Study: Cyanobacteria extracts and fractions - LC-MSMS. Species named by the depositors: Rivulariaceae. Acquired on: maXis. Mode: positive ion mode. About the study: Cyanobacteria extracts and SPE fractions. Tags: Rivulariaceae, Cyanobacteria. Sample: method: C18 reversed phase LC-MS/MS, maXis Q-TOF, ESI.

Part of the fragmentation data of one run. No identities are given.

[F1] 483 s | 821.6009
[821.600, 100%]

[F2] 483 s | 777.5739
[777.573, 100%]

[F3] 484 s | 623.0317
[623.032, 100%]|[559.018, 4%]|[558.015, 29%]|[541.008, 10%]|[540.004, 77%]|
[477.985, 30%]|[475.989, 19%]|[457.978, 6%]|[455.982, 14%]|[415.966, 10%]|
[413.970, 11%]|[393.963, 14%]|[373.953, 4%]|[351.950, 7%]|[333.937, 4%]|
[331.944, 9%]|[290.914, 4%]|[289.930, 6%]

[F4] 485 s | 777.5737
[777.573, 100%]

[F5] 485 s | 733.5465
[733.546, 100%]

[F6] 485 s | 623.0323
[623.032, 100%]|[558.014, 26%]|[541.006, 8%]|[540.004, 80%]|[477.985, 35%]|
[475.990, 17%]|[457.979, 4%]|[455.982, 17%]|[415.967, 12%]|[413.971, 8%]|
[393.964, 15%]|[353.947, 5%]|[351.949, 5%]|[331.942, 9%]|[289.930, 5%]|
[269.920, 4%]

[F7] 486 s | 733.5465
[733.546, 100%]|[733.435, 1%]

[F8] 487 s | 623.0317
[623.032, 100%]|[558.015, 28%]|[541.004, 10%]|[540.004, 81%]|[478.981, 4%]|
[477.986, 29%]|[475.989, 13%]|[457.977, 4%]|[455.982, 17%]|[415.965, 10%]|
[413.970, 15%]|[393.963, 19%]|[353.946, 4%]|[351.949, 7%]|[331.942, 10%]|
[290.913, 4%]|[289.929, 6%]

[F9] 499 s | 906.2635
[432.083, 11%]|[431.084, 22%]|[430.082, 45%]|[429.083, 96%]|[415.025, 10%]|
[373.070, 10%]|[361.018, 9%]|[360.021, 30%]|[359.018, 73%]|[357.057, 18%]|
[356.061, 46%]|[355.061, 100%]|[343.006, 7%]|[341.008, 16%]|[299.050, 49%]|
[295.088, 9%]|[284.998, 16%]|[281.037, 22%]|[241.074, 7%]|[240.080, 12%]|
[239.077, 65%]|[225.026, 18%]|[223.063, 13%]|[221.067, 31%]|[207.014, 12%]|
[167.034, 16%]|[149.019, 10%]|[147.042, 11%]

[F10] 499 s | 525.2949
[522.592, 11%]|[343.763, 3%]|[302.813, 3%]|[284.800, 7%]|[252.858, 7%]|
[184.868, 18%]|[182.875, 3%]|[160.924, 5%]|[144.909, 9%]|[142.913, 100%]|
[121.074, 3%]

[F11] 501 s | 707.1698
[707.171, 100%]|[703.554, 1%]|[504.670, 1%]|[446.721, 1%]|[446.373, 1%]|
[361.018, 2%]|[360.019, 2%]|[359.020, 1%]|[358.053, 2%]|[357.061, 2%]|
[356.061, 2%]|[355.058, 1%]|[352.794, 1%]|[346.784, 1%]|[336.914, 1%]|
[300.047, 2%]|[299.046, 1%]|[298.074, 1%]|[285.800, 1%]|[284.799, 3%]|
[282.265, 1%]|[264.828, 1%]|[224.048, 1%]|[223.045, 1%]|[200.929, 1%]|
[184.863, 1%]|[149.020, 1%]|[142.911, 1%]

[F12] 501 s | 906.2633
[707.173, 9%]|[474.999, 11%]|[446.706, 8%]|[432.083, 8%]|[431.076, 16%]|
[430.083, 40%]|[429.083, 74%]|[417.031, 8%]|[415.032, 17%]|[400.984, 8%]|
[360.017, 15%]|[359.021, 81%]|[357.059, 22%]|[356.061, 30%]|[355.061, 100%]|
[341.007, 16%]|[311.247, 10%]|[300.054, 8%]|[299.049, 48%]|[295.089, 13%]|
[284.997, 13%]|[281.039, 14%]|[240.080, 10%]|[239.080, 31%]|[225.024, 12%]|
[221.065, 21%]|[167.033, 14%]|[147.040, 11%]

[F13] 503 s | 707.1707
[707.170, 100%]|[704.539, 1%]|[703.534, 1%]|[691.452, 2%]|[446.373, 1%]|
[373.094, 2%]|[361.011, 1%]|[359.019, 2%]|[358.063, 1%]|[357.060, 2%]|
[355.062, 1%]|[343.010, 1%]|[336.920, 1%]|[301.047, 1%]|[297.073, 1%]|
[287.000, 1%]|[284.800, 5%]|[283.039, 1%]|[266.981, 1%]|[264.832, 3%]|
[225.022, 1%]|[223.047, 2%]|[200.934, 2%]|[184.868, 3%]|[162.882, 1%]|
[142.912, 1%]

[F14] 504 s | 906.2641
[489.059, 6%]|[446.716, 7%]|[432.088, 7%]|[431.081, 23%]|[430.081, 29%]|
[429.082, 51%]|[415.029, 15%]|[369.110, 7%]|[360.018, 15%]|[359.019, 51%]|
[357.060, 18%]|[356.062, 32%]|[355.060, 100%]|[342.008, 6%]|[341.001, 13%]|
[301.050, 13%]|[300.050, 9%]|[299.051, 41%]|[295.088, 16%]|[284.994, 7%]|
[281.035, 10%]|[240.079, 9%]|[239.078, 43%]|[226.934, 7%]|[225.026, 24%]|
[221.067, 21%]|[167.031, 16%]|[149.019, 13%]

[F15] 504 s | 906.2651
[504.104, 9%]|[431.082, 22%]|[430.083, 40%]|[429.081, 100%]|[418.991, 12%]|
[415.031, 10%]|[361.013, 10%]|[360.017, 13%]|[359.017, 46%]|[357.057, 36%]|
[356.061, 42%]|[355.061, 94%]|[341.010, 17%]|[313.103, 9%]|[301.048, 13%]|
[300.051, 17%]|[299.050, 44%]|[295.092, 13%]|[282.036, 11%]|[281.037, 22%]|
[241.076, 13%]|[240.080, 16%]|[239.078, 52%]|[225.025, 32%]|[222.075, 8%]|
[221.065, 19%]|[149.019, 11%]|[73.011, 9%]

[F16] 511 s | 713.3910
[713.389, 100%]|[711.448, 2%]|[711.175, 3%]|[710.468, 2%]|[546.645, 2%]|
[485.112, 2%]|[465.260, 4%]|[446.701, 4%]|[411.205, 3%]|[408.766, 2%]|
[302.813, 4%]|[285.800, 3%]|[284.802, 7%]|[280.261, 2%]|[270.971, 2%]|
[163.012, 3%]|[162.886, 2%]|[151.129, 2%]|[135.051, 2%]

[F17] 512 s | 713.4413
[713.438, 100%]|[711.612, 3%]|[711.179, 5%]|[710.163, 4%]|[506.671, 2%]|
[466.267, 6%]|[465.254, 11%]|[429.214, 2%]|[412.217, 5%]|[411.207, 13%]|
[389.197, 2%]|[353.800, 2%]|[352.792, 6%]|[346.776, 4%]|[284.802, 5%]|
[276.077, 2%]|[226.935, 2%]|[216.905, 4%]|[190.881, 2%]|[184.866, 4%]

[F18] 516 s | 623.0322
[623.030, 100%]|[558.015, 27%]|[541.008, 11%]|[540.003, 93%]|[477.986, 32%]|
[475.989, 20%]|[457.979, 6%]|[455.982, 18%]|[415.966, 15%]|[413.970, 13%]|
[393.962, 22%]|[373.956, 4%]|[353.944, 4%]|[351.952, 7%]|[331.942, 10%]|
[291.926, 5%]|[290.914, 4%]|[289.930, 5%]|[287.934, 4%]|[269.923, 5%]|
[125.963, 5%]

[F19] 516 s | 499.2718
[499.270, 100%]|[497.392, 5%]|[284.802, 11%]|[252.860, 4%]|[226.934, 4%]|
[226.855, 3%]|[184.869, 26%]|[163.883, 4%]|[162.883, 6%]|[158.939, 3%]|
[140.044, 3%]|[90.942, 4%]|[80.913, 4%]

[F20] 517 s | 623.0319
[623.032, 100%]|[559.020, 4%]|[558.014, 32%]|[541.006, 9%]|[540.004, 88%]|
[477.986, 36%]|[475.990, 17%]|[457.979, 5%]|[455.983, 18%]|[415.966, 12%]|
[413.971, 12%]|[393.964, 21%]|[391.970, 4%]|[351.951, 7%]|[331.943, 11%]|
[289.931, 4%]|[287.935, 4%]|[269.923, 4%]|[125.962, 4%]

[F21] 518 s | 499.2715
[499.271, 100%]|[346.777, 3%]|[285.803, 3%]|[284.801, 2%]|[184.868, 12%]|
[107.937, 2%]

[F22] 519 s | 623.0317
[623.031, 100%]|[558.014, 27%]|[541.008, 10%]|[540.003, 92%]|[477.985, 31%]|
[475.988, 20%]|[457.980, 6%]|[455.982, 19%]|[415.963, 11%]|[413.971, 13%]|
[393.963, 20%]|[353.945, 5%]|[351.951, 8%]|[333.936, 4%]|[331.943, 8%]|
[291.927, 4%]|[290.915, 5%]|[289.931, 6%]|[287.933, 4%]

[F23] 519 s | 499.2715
[499.271, 100%]|[496.484, 8%]|[346.779, 5%]|[284.801, 13%]|[184.866, 39%]|
[162.884, 16%]|[158.941, 15%]|[107.938, 5%]|[80.913, 10%]

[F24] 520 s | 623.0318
[623.032, 100%]|[558.015, 27%]|[541.008, 11%]|[540.003, 88%]|[478.986, 4%]|
[477.985, 37%]|[475.989, 22%]|[457.977, 6%]|[455.983, 18%]|[415.967, 11%]|
[413.971, 14%]|[395.961, 4%]|[393.963, 22%]|[373.955, 4%]|[351.951, 8%]|
[331.943, 12%]|[291.925, 4%]|[290.914, 5%]|[289.930, 6%]|[287.935, 5%]|
[269.921, 5%]

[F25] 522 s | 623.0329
[623.031, 100%]|[559.018, 4%]|[558.016, 26%]|[541.006, 11%]|[540.004, 89%]|
[478.985, 4%]|[477.985, 31%]|[475.990, 20%]|[457.977, 5%]|[455.983, 18%]|
[415.967, 14%]|[413.970, 10%]|[395.963, 4%]|[393.964, 22%]|[373.957, 4%]|
[353.946, 5%]|[351.951, 5%]|[331.943, 9%]|[289.930, 5%]

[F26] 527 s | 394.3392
[394.339, 100%]|[324.250, 1%]|[323.250, 2%]|[322.242, 3%]|[158.938, 1%]|
[148.997, 1%]|[135.073, 1%]|[134.069, 14%]|[133.062, 1%]|[90.943, 1%]

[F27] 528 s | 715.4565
[715.453, 100%]|[713.504, 4%]|[713.374, 3%]|[648.416, 5%]|[631.432, 4%]|
[546.633, 3%]|[467.273, 3%]|[466.272, 6%]|[465.256, 15%]|[414.227, 3%]|
[413.223, 9%]|[342.762, 3%]|[302.816, 3%]|[284.799, 10%]|[163.013, 4%]|
[158.942, 3%]|[106.979, 3%]

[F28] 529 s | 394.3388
[394.339, 100%]|[323.249, 5%]|[322.238, 2%]|[226.932, 1%]|[184.868, 1%]|
[158.940, 1%]|[148.997, 1%]|[135.073, 1%]|[134.069, 15%]|[90.945, 2%]

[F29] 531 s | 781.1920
[781.192, 100%]|[779.576, 5%]|[778.563, 8%]|[581.419, 2%]|[472.337, 1%]|
[470.363, 1%]|[447.112, 1%]|[431.076, 1%]|[373.092, 2%]|[371.094, 2%]|
[361.024, 2%]|[359.019, 3%]|[358.054, 2%]|[357.061, 4%]|[356.060, 4%]|
[355.059, 5%]|[342.757, 3%]|[302.053, 1%]|[301.051, 3%]|[299.049, 4%]|
[284.991, 3%]|[284.800, 2%]|[266.983, 1%]|[226.935, 2%]|[225.026, 2%]|
[224.051, 2%]|[223.046, 3%]|[184.872, 1%]

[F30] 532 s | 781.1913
[781.191, 100%]|[779.568, 4%]|[778.555, 5%]|[445.113, 1%]|[431.081, 1%]|
[373.089, 2%]|[372.096, 1%]|[371.094, 2%]|[361.021, 2%]|[360.015, 2%]|
[359.025, 2%]|[358.055, 3%]|[357.061, 6%]|[356.061, 3%]|[355.059, 6%]|
[341.008, 1%]|[302.047, 1%]|[300.056, 1%]|[299.053, 2%]|[298.065, 1%]|
[286.997, 1%]|[284.996, 2%]|[225.023, 3%]|[224.048, 1%]|[223.048, 3%]|
[207.015, 1%]|[184.863, 1%]|[149.020, 1%]

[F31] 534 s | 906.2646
[741.482, 8%]|[431.080, 20%]|[430.084, 25%]|[429.082, 75%]|[418.986, 11%]|
[415.029, 12%]|[400.976, 6%]|[361.018, 9%]|[360.018, 15%]|[359.019, 37%]|
[357.057, 17%]|[356.061, 21%]|[355.060, 100%]|[341.011, 10%]|[301.045, 6%]|
[300.048, 11%]|[299.050, 30%]|[295.087, 9%]|[284.997, 11%]|[281.039, 17%]|
[240.077, 8%]|[239.079, 43%]|[225.027, 18%]|[222.070, 9%]|[221.066, 18%]|
[167.033, 10%]|[149.019, 10%]|[73.011, 7%]

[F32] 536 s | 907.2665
[742.474, 12%]|[741.476, 21%]|[431.082, 22%]|[430.083, 40%]|[429.083, 84%]|
[418.990, 11%]|[415.031, 15%]|[400.976, 9%]|[361.017, 12%]|[360.020, 21%]|
[359.018, 60%]|[357.058, 30%]|[356.062, 30%]|[355.061, 100%]|[341.008, 24%]|
[300.048, 11%]|[299.049, 53%]|[295.088, 13%]|[284.998, 15%]|[281.038, 24%]|
[266.984, 8%]|[240.079, 14%]|[239.079, 53%]|[225.024, 17%]|[221.066, 27%]|
[207.012, 16%]|[167.032, 12%]|[149.020, 14%]

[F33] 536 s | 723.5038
[723.504, 100%]|[721.492, 1%]|[720.725, 1%]|[720.514, 1%]|[561.451, 1%]|
[553.392, 1%]|[496.291, 3%]|[495.291, 13%]|[470.279, 3%]|[469.275, 7%]|
[385.195, 1%]|[384.741, 1%]|[312.248, 1%]|[311.251, 2%]|[285.234, 1%]|
[284.802, 1%]|[226.938, 1%]|[216.908, 1%]|[185.016, 1%]|[183.043, 1%]|
[100.990, 1%]|[96.055, 1%]|[84.995, 1%]

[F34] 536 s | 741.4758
[741.472, 100%]|[739.629, 4%]|[739.532, 3%]|[739.474, 3%]|[738.626, 4%]|
[647.421, 3%]|[493.284, 4%]|[491.272, 3%]|[466.259, 2%]|[465.259, 6%]|
[439.238, 13%]|[400.745, 3%]|[359.035, 2%]|[344.968, 3%]|[341.007, 4%]|
[299.052, 6%]|[284.800, 4%]|[281.043, 2%]|[239.081, 3%]|[226.931, 5%]|
[225.029, 3%]|[149.019, 4%]|[141.029, 4%]

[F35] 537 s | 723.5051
[723.505, 100%]|[721.510, 1%]|[561.441, 1%]|[556.398, 1%]|[553.385, 1%]|
[497.289, 1%]|[496.292, 5%]|[495.290, 17%]|[473.306, 1%]|[470.274, 2%]|
[469.273, 9%]|[352.795, 1%]|[313.173, 1%]|[312.252, 1%]|[311.241, 2%]|
[285.233, 1%]|[284.800, 1%]|[243.068, 1%]|[237.204, 1%]|[226.932, 1%]|
[216.901, 1%]|[211.188, 1%]|[190.886, 1%]|[185.019, 1%]|[183.042, 1%]|
[158.940, 1%]|[137.070, 1%]|[127.010, 1%]

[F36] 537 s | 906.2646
[906.258, 9%]|[741.471, 9%]|[489.058, 7%]|[431.081, 17%]|[430.081, 37%]|
[429.084, 80%]|[415.032, 14%]|[361.017, 11%]|[360.021, 20%]|[359.020, 45%]|
[358.061, 8%]|[357.062, 27%]|[356.061, 33%]|[355.061, 100%]|[344.965, 8%]|
[341.007, 16%]|[300.048, 11%]|[299.049, 48%]|[295.091, 16%]|[281.036, 17%]|
[266.982, 6%]|[241.078, 6%]|[240.079, 15%]|[239.078, 57%]|[225.024, 25%]|
[221.066, 33%]|[149.020, 12%]|[147.042, 7%]

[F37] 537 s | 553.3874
[553.391, 47%]|[551.633, 26%]|[550.626, 64%]|[355.057, 3%]|[352.795, 2%]|
[315.164, 8%]|[314.172, 16%]|[313.169, 100%]|[312.159, 5%]|[284.798, 2%]|
[264.185, 3%]|[263.182, 7%]|[223.046, 2%]|[216.903, 2%]|[184.868, 7%]|
[80.912, 4%]

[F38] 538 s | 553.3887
[553.386, 40%]|[551.630, 33%]|[551.495, 3%]|[550.629, 82%]|[446.713, 3%]|
[352.789, 4%]|[346.784, 3%]|[314.173, 13%]|[313.169, 100%]|[312.165, 3%]|
[284.805, 3%]|[282.800, 3%]|[264.190, 3%]|[263.183, 5%]|[250.991, 3%]|
[225.025, 3%]|[211.075, 4%]|[193.122, 3%]|[185.870, 5%]|[184.867, 12%]|
[162.884, 3%]|[158.941, 8%]|[138.085, 3%]|[90.943, 4%]|[80.915, 3%]

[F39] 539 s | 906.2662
[431.080, 22%]|[430.083, 30%]|[429.084, 87%]|[415.028, 19%]|[400.977, 10%]|
[361.019, 16%]|[360.016, 15%]|[359.017, 42%]|[357.059, 25%]|[356.062, 35%]|
[355.060, 100%]|[342.010, 10%]|[341.010, 17%]|[301.048, 9%]|[300.048, 18%]|
[299.049, 50%]|[296.087, 7%]|[295.090, 13%]|[284.997, 23%]|[281.039, 18%]|
[240.079, 13%]|[239.079, 49%]|[225.026, 38%]|[223.063, 7%]|[221.065, 36%]|
[207.015, 12%]|[167.033, 13%]|[149.019, 20%]

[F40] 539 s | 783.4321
[783.434, 100%]|[781.461, 1%]|[781.183, 7%]|[780.455, 2%]|[560.131, 1%]|
[558.227, 2%]|[557.222, 3%]|[556.221, 6%]|[555.219, 20%]|[344.770, 1%]|
[342.767, 3%]|[329.018, 3%]|[311.249, 2%]|[284.802, 5%]|[273.166, 2%]|
[216.904, 1%]|[90.944, 2%]

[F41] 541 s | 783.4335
[783.433, 100%]|[781.473, 1%]|[781.194, 11%]|[723.500, 2%]|[557.220, 3%]|
[556.223, 6%]|[555.222, 24%]|[487.240, 4%]|[347.185, 1%]|[344.761, 1%]|
[330.023, 2%]|[320.852, 1%]|[311.250, 2%]|[284.803, 3%]|[274.163, 2%]|
[273.170, 2%]|[270.975, 3%]|[242.829, 1%]|[226.932, 1%]|[219.180, 1%]|
[135.088, 2%]

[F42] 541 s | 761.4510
[761.449, 14%]|[577.454, 3%]|[552.258, 5%]|[551.245, 11%]|[537.440, 8%]|
[536.436, 32%]|[535.431, 100%]|[533.242, 2%]|[465.255, 2%]|[443.273, 8%]|
[355.063, 2%]|[326.222, 5%]|[325.227, 13%]|[285.231, 3%]|[230.973, 4%]|
[226.934, 3%]|[206.873, 2%]|[201.141, 4%]|[159.096, 3%]|[141.028, 4%]|
[119.061, 2%]|[84.994, 6%]

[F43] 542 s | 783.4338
[783.434, 100%]|[781.193, 5%]|[557.230, 3%]|[556.224, 6%]|[555.218, 27%]|
[505.249, 1%]|[487.237, 1%]|[366.940, 1%]|[352.792, 2%]|[342.760, 1%]|
[329.015, 2%]|[307.207, 1%]|[285.807, 1%]|[284.800, 1%]|[282.805, 1%]|
[273.168, 3%]|[270.973, 2%]|[190.876, 1%]|[169.031, 1%]

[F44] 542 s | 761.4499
[761.450, 12%]|[552.255, 5%]|[551.247, 10%]|[537.440, 7%]|[536.434, 36%]|
[535.430, 100%]|[325.223, 19%]|[285.228, 4%]|[284.801, 4%]|[248.986, 3%]

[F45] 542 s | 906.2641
[904.726, 8%]|[783.427, 9%]|[739.449, 15%]|[431.084, 18%]|[430.085, 25%]|
[429.082, 76%]|[418.988, 9%]|[416.027, 13%]|[415.029, 19%]|[361.020, 11%]|
[359.020, 48%]|[357.060, 27%]|[356.062, 38%]|[355.060, 100%]|[341.016, 11%]|
[300.049, 13%]|[299.047, 54%]|[295.090, 11%]|[284.996, 10%]|[281.039, 17%]|
[240.079, 15%]|[239.079, 54%]|[225.024, 27%]|[223.058, 8%]|[221.067, 27%]|
[167.033, 14%]|[149.021, 21%]|[147.040, 10%]

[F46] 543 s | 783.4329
[783.434, 100%]|[781.187, 2%]|[780.593, 1%]|[558.210, 1%]|[557.221, 2%]|
[556.224, 8%]|[556.169, 1%]|[555.219, 25%]|[453.292, 1%]|[447.128, 1%]|
[342.766, 1%]|[329.022, 1%]|[313.259, 1%]|[284.801, 1%]|[273.163, 2%]|
[270.969, 1%]|[226.934, 1%]|[203.157, 1%]|[184.865, 1%]

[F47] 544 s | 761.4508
[761.448, 17%]|[552.252, 4%]|[551.250, 10%]|[537.441, 5%]|[536.436, 39%]|
[535.430, 100%]|[326.228, 3%]|[325.226, 17%]|[307.214, 2%]|[286.234, 2%]|
[285.231, 3%]|[248.989, 4%]|[230.978, 3%]

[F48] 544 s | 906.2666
[783.434, 36%]|[739.462, 9%]|[577.443, 10%]|[431.080, 16%]|[430.079, 33%]|
[429.082, 100%]|[418.989, 12%]|[416.029, 9%]|[415.031, 19%]|[361.014, 13%]|
[360.019, 15%]|[359.019, 48%]|[357.060, 19%]|[356.063, 37%]|[355.062, 93%]|
[341.009, 21%]|[299.049, 47%]|[295.091, 15%]|[284.996, 16%]|[281.036, 29%]|
[240.077, 11%]|[239.078, 52%]|[225.023, 20%]|[222.068, 8%]|[221.065, 31%]|
[207.012, 12%]|[167.031, 18%]|[149.024, 8%]

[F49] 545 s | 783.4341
[783.434, 100%]|[781.201, 1%]|[557.222, 3%]|[556.221, 7%]|[555.221, 25%]|
[454.285, 1%]|[329.021, 2%]|[273.169, 3%]|[270.971, 2%]|[230.973, 1%]

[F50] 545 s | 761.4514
[761.453, 18%]|[552.246, 3%]|[551.247, 14%]|[537.437, 8%]|[536.435, 36%]|
[535.430, 100%]|[326.228, 2%]|[325.224, 17%]|[285.228, 4%]|[230.975, 2%]

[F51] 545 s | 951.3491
[786.438, 4%]|[785.434, 17%]|[784.437, 49%]|[783.433, 100%]|[555.223, 8%]|
[429.090, 4%]|[356.059, 4%]|[355.060, 6%]|[299.049, 2%]
